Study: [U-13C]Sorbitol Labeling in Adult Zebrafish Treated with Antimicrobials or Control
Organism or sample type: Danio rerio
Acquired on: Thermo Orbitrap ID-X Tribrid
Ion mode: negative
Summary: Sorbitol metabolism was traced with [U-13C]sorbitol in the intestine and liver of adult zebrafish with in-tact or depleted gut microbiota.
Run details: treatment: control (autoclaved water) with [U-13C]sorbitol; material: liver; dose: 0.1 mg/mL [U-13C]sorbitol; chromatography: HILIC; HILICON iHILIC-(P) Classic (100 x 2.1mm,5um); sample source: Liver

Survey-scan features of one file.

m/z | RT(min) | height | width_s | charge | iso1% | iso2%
96.970 | 7.13 | 4.2e3 | 3 | - | - | -
95.014 | 7.13 | 3.9e3 | 8 | - | - | -
127.898 | 7.13 | 3.8e3 | 7 | - | - | -
321.080 | 7.13 | 3.0e3 | 16 | - | - | -
123.902 | 7.14 | 1.1e5 | 5 | - | - | -
87.009 | 7.14 | 3.8e4 | 9 | - | - | -
179.052 | 7.14 | 9.4e3 | 5 | - | - | -
218.045 | 7.14 | 4.3e3 | 21 | - | - | -
83.026 | 7.14 | 4.3e3 | 4 | - | - | -
180.067 | 7.15 | 9.3e4 | 8 | 1 | 3 | 8
149.046 | 7.15 | 2.0e4 | 3 | - | - | -
359.120 | 7.15 | 1.1e4 | 8 | 1 | 15 | -
179.060 | 7.15 | 9.1e3 | 9 | - | - | -
217.035 | 7.15 | 8.6e3 | 8 | - | - | -
144.038 | 7.15 | 6.7e3 | 11 | 1 | 12 | -
282.119 | 7.15 | 5.1e3 | 5 | - | - | -
90.028 | 7.15 | 4.7e3 | 13 | - | - | -
180.060 | 7.16 | 8.4e4 | 11 | 1 | 5 | 9
215.039 | 7.16 | 2.0e4 | 18 | - | - | -
179.060 | 7.16 | 1.1e4 | 18 | - | - | -
130.088 | 7.16 | 4.6e3 | 5 | - | - | -
125.025 | 7.16 | 4.3e3 | 7 | - | - | -
217.037 | 7.17 | 1.2e4 | 8 | - | - | -
162.049 | 7.17 | 9.2e3 | 3 | 1 | 9 | -
179.061 | 7.18 | 1.1e4 | 16 | - | - | -
125.024 | 7.18 | 6.7e3 | 13 | - | - | -
115.051 | 7.18 | 5.7e3 | 12 | - | - | -
71.014 | 7.19 | 1.2e5 | 8 | - | - | -
215.027 | 7.19 | 2.0e4 | 5 | - | - | -
85.029 | 7.19 | 7.5e3 | 19 | - | - | -
179.052 | 7.21 | 8.2e3 | 4 | - | - | -
215.024 | 7.21 | 4.5e3 | 2 | - | - | -
152.996 | 7.21 | 3.4e3 | 7 | - | - | -
217.024 | 7.22 | 5.4e3 | 9 | - | - | -
214.065 | 7.22 | 4.7e3 | 10 | - | - | -
115.052 | 7.22 | 3.3e3 | 4 | - | - | -
215.038 | 7.24 | 1.7e4 | 13 | - | - | -
136.893 | 7.24 | 3.4e3 | 11 | - | - | -
128.036 | 7.24 | 3.2e3 | 4 | - | - | -
214.067 | 7.24 | 3.1e3 | 11 | - | - | -
71.014 | 7.25 | 8.5e4 | 2 | - | - | -
228.995 | 7.25 | 5.0e3 | 5 | - | - | -
197.809 | 7.27 | 5.7e3 | 8 | - | - | -
217.038 | 7.27 | 5.4e3 | 7 | - | - | -
152.884 | 7.27 | 3.5e3 | 27 | - | - | -
120.039 | 7.28 | 5.0e3 | 7 | - | - | -
112.052 | 7.28 | 4.0e3 | 12 | - | - | -
146.966 | 7.28 | 3.6e3 | 13 | - | - | -
88.041 | 7.31 | 7.1e4 | 8 | - | - | -
71.014 | 7.31 | 7.1e4 | 2 | 1 | 1 | -
119.037 | 7.32 | 9.4e3 | 11 | - | - | -
254.015 | 7.33 | 5.9e3 | 17 | - | - | -
174.958 | 7.34 | 6.0e3 | 20 | - | - | -
254.017 | 7.34 | 3.5e3 | 9 | - | - | -
94.925 | 7.35 | 4.6e4 | 30 | - | - | -
119.948 | 7.35 | 5.7e3 | 4 | - | - | -
116.072 | 7.36 | 4.1e3 | 7 | - | - | -
272.991 | 7.36 | 3.8e3 | 28 | - | - | -
118.993 | 7.36 | 3.8e3 | 7 | - | - | -
212.068 | 7.36 | 3.3e3 | 14 | - | - | -
146.867 | 7.36 | 3.3e3 | 22 | - | - | -
68.996 | 7.37 | 1.5e4 | 16 | - | - | -
92.928 | 7.38 | 7.4e4 | 13 | - | - | -
173.010 | 7.38 | 4.9e3 | 4 | - | - | -
150.886 | 7.38 | 4.3e3 | 27 | - | - | -
142.021 | 7.38 | 3.1e3 | 7 | - | - | -
85.030 | 7.38 | 3.0e3 | 4 | - | - | -
215.027 | 7.39 | 1.3e4 | 6 | - | - | -
92.928 | 7.40 | 5.7e4 | 2 | - | - | -
217.024 | 7.40 | 4.7e3 | 5 | - | - | -
71.014 | 7.41 | 4.7e4 | 3 | - | - | -
136.892 | 7.41 | 3.7e4 | 17 | - | - | -
153.868 | 7.41 | 3.3e3 | 17 | - | - | -
149.047 | 7.41 | 3.1e3 | 7 | - | - | -
83.025 | 7.42 | 5.1e3 | 7 | - | - | -
144.870 | 7.42 | 3.6e3 | 19 | - | - | -
213.017 | 7.42 | 3.4e3 | 17 | - | - | -
173.424 | 7.42 | 3.2e3 | 28 | - | - | -
136.863 | 7.44 | 4.7e3 | 9 | - | - | -
197.809 | 7.45 | 8.4e3 | 3 | - | - | -
293.178 | 7.45 | 4.5e3 | 16 | - | - | -
96.922 | 7.45 | 4.0e3 | 33 | - | - | -
215.017 | 7.45 | 3.2e3 | 5 | - | - | -
215.039 | 7.46 | 2.3e4 | 24 | - | - | -
215.027 | 7.46 | 1.6e4 | 6 | - | - | -
141.020 | 7.46 | 7.6e3 | 20 | - | - | -
147.030 | 7.46 | 7.0e3 | 36 | - | - | -
129.019 | 7.46 | 5.4e3 | 19 | - | - | -
135.895 | 7.47 | 1.1e4 | 13 | - | - | -
217.033 | 7.47 | 7.7e3 | 8 | - | - | -
99.009 | 7.47 | 6.3e3 | 8 | - | - | -
116.973 | 7.47 | 5.4e3 | 11 | - | - | -
125.900 | 7.48 | 8.3e4 | 17 | 1 | 1 | 11
199.805 | 7.48 | 6.5e3 | 16 | - | - | -
208.986 | 7.48 | 6.1e3 | 18 | - | - | -
142.998 | 7.48 | 5.1e3 | 10 | - | - | -
149.046 | 7.49 | 2.8e4 | 12 | 1 | 3 | -
228.993 | 7.49 | 2.0e4 | 17 | 1 | 9 | -
195.811 | 7.49 | 1.2e4 | 17 | - | - | -
310.097 | 7.49 | 4.9e3 | 13 | - | - | -
99.009 | 7.49 | 4.1e3 | 10 | - | - | -
162.840 | 7.49 | 3.1e3 | 16 | - | - | -
145.014 | 7.50 | 3.9e3 | 10 | - | - | -
197.808 | 7.51 | 1.8e4 | 16 | - | - | -
162.839 | 7.51 | 6.6e3 | 32 | - | - | -
127.898 | 7.51 | 4.0e3 | 7 | - | - | -
199.806 | 7.51 | 3.9e3 | 24 | - | - | -
112.052 | 7.51 | 3.6e3 | 9 | - | - | -
98.967 | 7.52 | 1.2e4 | 24 | - | - | -
215.045 | 7.52 | 4.9e3 | 4 | - | - | -
130.957 | 7.52 | 4.8e3 | 13 | - | - | -
75.009 | 7.52 | 3.6e3 | 4 | - | - | -
96.970 | 7.53 | 8.1e4 | 31 | - | - | -
186.088 | 7.53 | 7.0e3 | 8 | - | - | -
160.842 | 7.53 | 6.8e3 | 18 | - | - | -
195.088 | 7.53 | 6.2e3 | 8 | - | - | -
187.061 | 7.53 | 5.3e3 | 13 | - | - | -
118.993 | 7.53 | 4.0e3 | 4 | - | - | -
195.812 | 7.54 | 6.1e3 | 17 | - | - | -
116.935 | 7.54 | 4.1e3 | 14 | - | - | -
208.988 | 7.54 | 3.2e3 | 22 | - | - | -
129.020 | 7.54 | 3.1e3 | 6 | - | - | -
135.030 | 7.55 | 3.6e4 | 8 | 1 | 4 | -
143.071 | 7.55 | 3.4e3 | 13 | - | - | -
132.900 | 7.55 | 3.1e3 | 21 | - | - | -
195.090 | 7.55 | 3.1e3 | 10 | - | - | -
103.041 | 7.56 | 6.2e3 | 4 | - | - | -
136.863 | 7.56 | 4.9e3 | 6 | - | - | -
219.034 | 7.56 | 4.1e3 | 40 | - | - | -
116.972 | 7.57 | 8.7e3 | 27 | - | - | -
217.037 | 7.59 | 1.1e4 | 28 | - | - | -
179.051 | 7.59 | 7.4e3 | 9 | - | - | -
116.072 | 7.59 | 4.0e3 | 4 | - | - | -
162.984 | 7.60 | 5.5e3 | 10 | - | - | -
192.958 | 7.60 | 3.7e3 | 22 | - | - | -
218.042 | 7.61 | 1.4e4 | 27 | - | - | -
130.088 | 7.61 | 4.8e3 | 6 | - | - | -
173.093 | 7.61 | 4.7e3 | 8 | - | - | -
125.900 | 7.62 | 3.3e4 | 2 | - | - | -
217.005 | 7.62 | 1.2e4 | 10 | - | - | -
181.062 | 7.62 | 5.9e3 | 8 | - | - | -
83.014 | 7.62 | 3.5e3 | 14 | - | - | -
131.035 | 7.63 | 7.3e4 | 10 | - | - | -
174.958 | 7.63 | 8.3e3 | 5 | - | - | -
217.024 | 7.63 | 6.5e3 | 6 | - | - | -
85.029 | 7.64 | 1.1e4 | 9 | - | - | -
220.039 | 7.64 | 4.4e3 | 13 | - | - | -
117.020 | 7.64 | 3.7e3 | 9 | - | - | -
182.068 | 7.64 | 3.4e3 | 8 | - | - | -
87.009 | 7.65 | 5.2e4 | 10 | - | - | -
215.039 | 7.65 | 2.0e4 | 26 | - | - | -
160.843 | 7.65 | 4.4e3 | 7 | - | - | -
114.028 | 7.65 | 4.1e3 | 10 | - | - | -
147.030 | 7.65 | 4.1e3 | 3 | - | - | -
217.036 | 7.66 | 9.5e3 | 11 | - | - | -
120.038 | 7.66 | 9.2e3 | 10 | - | - | -
181.060 | 7.66 | 7.5e3 | 11 | - | - | -
95.014 | 7.66 | 4.7e3 | 10 | - | - | -
180.060 | 7.67 | 1.1e5 | 10 | - | - | -
125.024 | 7.67 | 7.6e3 | 11 | - | - | -
359.120 | 7.67 | 6.6e3 | 8 | - | - | -
179.059 | 7.68 | 1.5e4 | 7 | - | - | -
179.061 | 7.68 | 1.3e4 | 7 | - | - | -
240.082 | 7.68 | 9.3e3 | 14 | - | - | -
182.066 | 7.68 | 7.3e3 | 11 | - | - | -
215.043 | 7.68 | 6.0e3 | 25 | - | - | -
179.063 | 7.68 | 5.0e3 | 7 | - | - | -
179.064 | 7.68 | 3.7e3 | 4 | - | - | -
125.900 | 7.69 | 4.0e4 | 6 | - | - | -
162.050 | 7.70 | 5.2e3 | 10 | - | - | -
215.041 | 7.71 | 1.3e4 | 3 | - | - | -
217.037 | 7.71 | 9.0e3 | 3 | - | - | -
169.835 | 7.72 | 4.0e3 | 7 | - | - | -
217.023 | 7.72 | 3.9e3 | 10 | - | - | -
88.041 | 7.72 | 3.3e3 | 5 | - | - | -
217.038 | 7.73 | 6.1e3 | 7 | - | - | -
173.010 | 7.73 | 4.1e3 | 6 | - | - | -
197.809 | 7.74 | 6.1e3 | 13 | - | - | -
167.836 | 7.74 | 4.2e3 | 10 | - | - | -
99.009 | 7.74 | 3.4e3 | 7 | - | - | -
131.046 | 7.74 | 3.1e3 | 8 | - | - | -
123.902 | 7.75 | 1.1e5 | 5 | - | - | -
169.834 | 7.75 | 4.1e3 | 13 | - | - | -
173.056 | 7.75 | 3.4e3 | 9 | - | - | -
209.949 | 7.76 | 4.8e3 | 6 | - | - | -
106.041 | 7.76 | 3.9e3 | 5 | - | - | -
243.011 | 7.76 | 3.3e3 | 5 | - | - | -
226.997 | 7.77 | 1.1e5 | 8 | 1 | 3 | 17
129.019 | 7.77 | 7.0e3 | 11 | - | - | -
121.029 | 7.77 | 4.5e3 | 39 | - | - | -
213.017 | 7.78 | 6.7e3 | 9 | - | - | -
120.038 | 7.79 | 1.6e4 | 14 | - | - | -
170.833 | 7.79 | 3.2e3 | 8 | - | - | -
119.947 | 7.80 | 1.8e4 | 5 | - | - | -
156.991 | 7.80 | 1.2e4 | 16 | 1 | 6 | -
99.008 | 7.80 | 3.6e3 | 6 | - | - | -
125.900 | 7.81 | 6.2e4 | 12 | 1 | 2 | -
132.868 | 7.81 | 1.8e4 | 37 | - | - | -
83.025 | 7.81 | 1.5e4 | 24 | - | - | -
168.078 | 7.81 | 6.6e3 | 8 | - | - | -
134.865 | 7.81 | 6.1e3 | 39 | - | - | -
182.989 | 7.82 | 8.4e4 | 16 | - | - | -
242.052 | 7.82 | 7.6e4 | 8 | 1 | 4 | 1
217.003 | 7.82 | 4.0e4 | 13 | - | - | -
162.982 | 7.82 | 3.3e4 | 36 | - | - | -
103.040 | 7.82 | 2.9e4 | 36 | - | - | -
130.087 | 7.82 | 1.7e4 | 14 | 1 | 9 | -
191.019 | 7.82 | 4.3e3 | 12 | - | - | -
201.027 | 7.82 | 3.7e3 | 9 | - | - | -
121.031 | 7.82 | 3.6e3 | 8 | - | - | -
116.928 | 7.82 | 3.4e3 | 9 | - | - | -
87.003 | 7.82 | 3.2e3 | 10 | - | - | -
177.040 | 7.82 | 3.2e3 | 13 | - | - | -
146.966 | 7.83 | 5.8e4 | 4 | - | - | -
68.996 | 7.83 | 2.6e4 | 36 | - | - | -
114.936 | 7.83 | 2.2e4 | 17 | - | - | -
202.079 | 7.83 | 5.4e3 | 37 | - | - | -
121.944 | 7.83 | 4.4e3 | 6 | - | - | -
254.015 | 7.84 | 2.1e4 | 7 | - | - | -
128.035 | 7.84 | 7.0e3 | 16 | - | - | -
156.001 | 7.84 | 4.2e3 | 38 | - | - | -
73.030 | 7.85 | 2.6e4 | 31 | - | - | -
151.043 | 7.85 | 3.2e3 | 31 | - | - | -
188.021 | 7.86 | 6.2e3 | 5 | - | - | -
310.126 | 7.87 | 5.2e3 | 8 | - | - | -
166.040 | 7.87 | 3.8e3 | 13 | - | - | -
116.072 | 7.88 | 1.1e4 | 16 | - | - | -
243.011 | 7.88 | 3.9e3 | 9 | - | - | -
166.039 | 7.89 | 6.9e3 | 10 | - | - | -
297.108 | 7.89 | 5.7e3 | 8 | - | - | -
143.108 | 7.89 | 3.7e3 | 45 | - | - | -
173.424 | 7.92 | 3.1e3 | 31 | - | - | -
136.863 | 7.93 | 3.9e3 | 8 | - | - | -
112.052 | 7.94 | 2.4e4 | 10 | - | - | -
261.132 | 7.94 | 1.2e4 | 7 | - | - | -
212.065 | 7.94 | 9.4e3 | 13 | - | - | -
392.202 | 7.94 | 4.4e3 | 7 | 1 | 24 | -
131.059 | 7.94 | 4.3e3 | 9 | - | - | -
90.045 | 7.94 | 4.0e3 | 11 | - | - | -
156.992 | 7.96 | 4.6e3 | 10 | - | - | -
146.967 | 7.96 | 3.0e3 | 3 | - | - | -
130.053 | 7.97 | 3.3e3 | 3 | - | - | -
89.044 | 7.99 | 5.9e4 | 11 | 1 | 4 | -
165.040 | 7.99 | 2.5e4 | 10 | 1 | 5 | -
283.114 | 7.99 | 8.5e3 | 10 | 1 | 10 | -
94.981 | 8.02 | 3.1e4 | 31 | - | - | -
147.030 | 8.02 | 1.2e4 | 36 | - | - | -
96.970 | 8.04 | 4.4e3 | 10 | - | - | -
228.995 | 8.04 | 3.6e3 | 5 | 1 | 19 | -
170.043 | 8.05 | 7.6e3 | 7 | - | - | -
129.020 | 8.05 | 3.8e3 | 7 | - | - | -
242.054 | 8.05 | 3.4e3 | 4 | - | - | -
146.966 | 8.06 | 5.5e4 | 16 | - | - | -
254.016 | 8.06 | 3.1e4 | 17 | 1 | 6 | -
141.020 | 8.07 | 1.1e4 | 12 | - | - | -
236.005 | 8.07 | 5.0e3 | 20 | - | - | -
135.033 | 8.07 | 4.3e3 | 11 | - | - | -
74.025 | 8.09 | 5.1e4 | 2 | 1 | 1 | -
136.033 | 8.09 | 6.4e3 | 10 | - | - | -
112.052 | 8.09 | 5.0e3 | 4 | - | - | -
75.009 | 8.10 | 1.4e4 | 13 | - | - | -
112.999 | 8.12 | 7.3e3 | 9 | - | - | -
203.029 | 8.12 | 4.4e3 | 10 | - | - | -
101.025 | 8.12 | 4.1e3 | 4 | - | - | -
82.041 | 8.12 | 3.3e3 | 40 | - | - | -
203.050 | 8.13 | 6.8e3 | 5 | - | - | -
319.092 | 8.13 | 4.4e3 | 10 | - | - | -
116.935 | 8.13 | 3.7e3 | 6 | - | - | -
119.037 | 8.14 | 1.3e4 | 2 | - | - | -
136.863 | 8.14 | 4.5e3 | 10 | - | - | -
123.905 | 8.14 | 3.6e3 | 7 | - | - | -
292.072 | 8.14 | 3.2e3 | 13 | - | - | -
242.080 | 8.15 | 2.5e4 | 8 | 1 | 6 | -
121.031 | 8.15 | 3.2e3 | 13 | - | - | -
74.025 | 8.16 | 9.8e4 | 4 | - | - | -
157.125 | 8.16 | 3.8e3 | 4 | - | - | -
375.154 | 8.17 | 4.6e3 | 6 | - | - | -
87.009 | 8.17 | 4.2e3 | 5 | - | - | -
455.098 | 8.17 | 3.5e3 | 8 | - | - | -
116.935 | 8.18 | 9.8e3 | 15 | - | - | -
171.031 | 8.18 | 5.7e3 | 5 | - | - | -
136.863 | 8.18 | 4.2e3 | 3 | - | - | -
259.091 | 8.18 | 3.2e3 | 7 | - | - | -
176.009 | 8.18 | 3.0e3 | 9 | - | - | -
125.900 | 8.19 | 8.3e4 | 18 | - | - | -
200.054 | 8.19 | 6.3e3 | 8 | - | - | -
203.065 | 8.19 | 4.1e3 | 4 | - | - | -
149.945 | 8.19 | 3.8e3 | 16 | - | - | -
114.936 | 8.20 | 3.3e4 | 17 | - | - | -
145.014 | 8.20 | 4.9e3 | 11 | - | - | -
145.050 | 8.20 | 3.6e3 | 14 | - | - | -
74.025 | 8.21 | 7.4e4 | 4 | - | - | -
127.040 | 8.21 | 3.2e3 | 10 | - | - | -
108.013 | 8.23 | 8.7e4 | 2 | - | - | -
205.060 | 8.23 | 7.5e3 | 12 | - | - | -
75.009 | 8.23 | 4.7e3 | 5 | - | - | -
156.998 | 8.23 | 3.2e3 | 11 | - | - | -
203.061 | 8.25 | 2.4e4 | 10 | - | - | -
171.030 | 8.25 | 1.7e4 | 8 | - | - | -
142.020 | 8.25 | 1.4e4 | 21 | - | - | -
141.020 | 8.25 | 1.1e4 | 10 | - | - | -
288.034 | 8.25 | 9.6e3 | 10 | - | - | -
147.946 | 8.25 | 9.2e3 | 20 | - | - | -
167.024 | 8.25 | 6.8e3 | 6 | - | - | -
185.045 | 8.25 | 4.6e3 | 11 | - | - | -
395.083 | 8.25 | 4.1e3 | 11 | - | - | -
232.046 | 8.25 | 3.3e3 | 9 | - | - | -
89.026 | 8.25 | 3.3e3 | 10 | - | - | -
248.975 | 8.25 | 3.2e3 | 7 | - | - | -
123.905 | 8.25 | 3.0e3 | 6 | - | - | -
174.957 | 8.26 | 2.6e4 | 40 | - | - | -
285.059 | 8.26 | 3.8e3 | 7 | - | - | -
113.024 | 8.27 | 5.1e3 | 10 | - | - | -
371.085 | 8.27 | 3.7e3 | 7 | - | - | -
99.009 | 8.28 | 6.6e4 | 8 | - | - | -
266.052 | 8.28 | 5.0e4 | 8 | 1 | 6 | -
230.016 | 8.28 | 1.1e4 | 8 | 1 | 10 | -
226.998 | 8.28 | 7.6e3 | 12 | - | - | -
108.013 | 8.29 | 1.2e5 | 5 | 1 | 1 | 2
335.050 | 8.29 | 2.1e4 | 5 | 1 | 11 | -
119.037 | 8.29 | 1.1e4 | 11 | - | - | -
127.897 | 8.29 | 1.0e4 | 21 | - | - | -
119.038 | 8.29 | 5.6e3 | 8 | - | - | -
185.010 | 8.29 | 3.7e3 | 8 | - | - | -
280.031 | 8.29 | 3.2e3 | 8 | - | - | -
249.044 | 8.29 | 3.2e3 | 7 | - | - | -
99.009 | 8.30 | 6.4e4 | 5 | 1 | 2 | -
248.042 | 8.30 | 5.4e4 | 10 | 1 | 3 | -
415.105 | 8.30 | 5.5e3 | 9 | 1 | 25 | -
208.985 | 8.30 | 4.4e3 | 4 | - | - | -
130.087 | 8.32 | 1.5e4 | 5 | - | - | -
230.018 | 8.32 | 6.5e3 | 2 | - | - | -
185.009 | 8.32 | 5.2e3 | 9 | - | - | -
292.036 | 8.33 | 1.0e4 | 5 | - | - | -
271.006 | 8.33 | 9.3e3 | 5 | - | - | -
383.115 | 8.33 | 5.8e3 | 7 | 1 | 14 | -
171.031 | 8.33 | 3.7e3 | 4 | - | - | -
125.006 | 8.34 | 1.5e4 | 2 | - | - | -
292.038 | 8.34 | 6.7e3 | 6 | - | - | -
328.071 | 8.34 | 5.4e3 | 6 | - | - | -
132.067 | 8.34 | 4.9e3 | 7 | - | - | -
283.266 | 8.35 | 3.2e3 | 5 | - | - | -
125.900 | 8.36 | 2.4e4 | 4 | - | - | -
174.958 | 8.36 | 4.6e3 | 5 | - | - | -
125.900 | 8.38 | 1.6e4 | 4 | - | - | -
126.005 | 8.38 | 8.3e3 | 5 | - | - | -
114.937 | 8.38 | 3.8e3 | 8 | - | - | -
125.007 | 8.39 | 5.5e4 | 4 | - | - | -
173.423 | 8.39 | 3.4e3 | 8 | - | - | -
248.043 | 8.40 | 2.2e4 | 8 | - | - | -
123.957 | 8.40 | 7.1e3 | 8 | - | - | -
124.032 | 8.41 | 1.0e4 | 7 | - | - | -
123.988 | 8.41 | 3.4e3 | 8 | - | - | -
123.999 | 8.42 | 1.5e4 | 2 | - | - | -
124.051 | 8.42 | 7.8e3 | 5 | - | - | -
124.015 | 8.43 | 2.3e4 | 9 | - | - | -
123.982 | 8.43 | 1.2e4 | 5 | - | - | -
123.997 | 8.43 | 1.2e4 | 4 | - | - | -
124.091 | 8.43 | 8.6e3 | 4 | - | - | -
106.982 | 8.43 | 5.9e3 | 4 | - | - | -
123.990 | 8.43 | 5.9e3 | 5 | - | - | -
130.088 | 8.43 | 5.6e3 | 8 | - | - | -
123.923 | 8.43 | 4.2e3 | 4 | - | - | -
124.094 | 8.43 | 3.5e3 | 12 | - | - | -
252.023 | 8.43 | 3.5e3 | 5 | - | - | -
123.994 | 8.44 | 1.3e4 | 6 | - | - | -
124.016 | 8.44 | 1.3e4 | 5 | - | - | -
124.021 | 8.44 | 1.2e4 | 4 | - | - | -
124.000 | 8.44 | 1.1e4 | 9 | - | - | -
123.996 | 8.44 | 1.0e4 | 6 | - | - | -
123.958 | 8.44 | 1.0e4 | 5 | - | - | -
124.057 | 8.44 | 8.8e3 | 5 | - | - | -
123.992 | 8.44 | 8.4e3 | 4 | - | - | -
124.025 | 8.44 | 8.0e3 | 5 | - | - | -
749.083 | 8.44 | 6.0e3 | 4 | - | - | -
124.029 | 8.44 | 5.6e3 | 2 | - | - | -
116.072 | 8.44 | 5.0e3 | 4 | - | - | -
124.042 | 8.44 | 4.4e3 | 7 | - | - | -
103.041 | 8.44 | 4.1e3 | 4 | - | - | -
128.036 | 8.44 | 4.0e3 | 7 | - | - | -
128.009 | 8.44 | 3.8e3 | 9 | - | - | -
124.075 | 8.44 | 3.6e3 | 9 | - | - | -
253.014 | 8.44 | 3.3e3 | 7 | - | - | -
125.007 | 8.45 | 9.3e4 | 4 | - | - | -
106.981 | 8.45 | 9.3e3 | 7 | - | - | -
173.424 | 8.45 | 7.2e3 | 5 | - | - | -
150.024 | 8.45 | 6.4e3 | 9 | - | - | -
250.026 | 8.45 | 5.4e4 | 7 | 1 | 13 | 10
271.004 | 8.45 | 2.0e4 | 11 | - | - | -
624.068 | 8.45 | 2.0e4 | 5 | 1 | 15 | 19
250.022 | 8.45 | 1.9e4 | 7 | - | - | -
150.023 | 8.45 | 1.3e4 | 8 | - | - | -
81.953 | 8.45 | 7.5e3 | 10 | - | - | -
396.020 | 8.45 | 3.1e3 | 4 | - | - | -
374.037 | 8.46 | 7.6e3 | 6 | - | - | -
126.000 | 8.46 | 5.7e3 | 6 | - | - | -
128.007 | 8.46 | 4.4e3 | 9 | - | - | -
81.954 | 8.47 | 5.6e3 | 7 | - | - | -
80.965 | 8.47 | 3.7e3 | 7 | - | - | -
124.421 | 8.47 | 3.6e3 | 10 | - | - | -
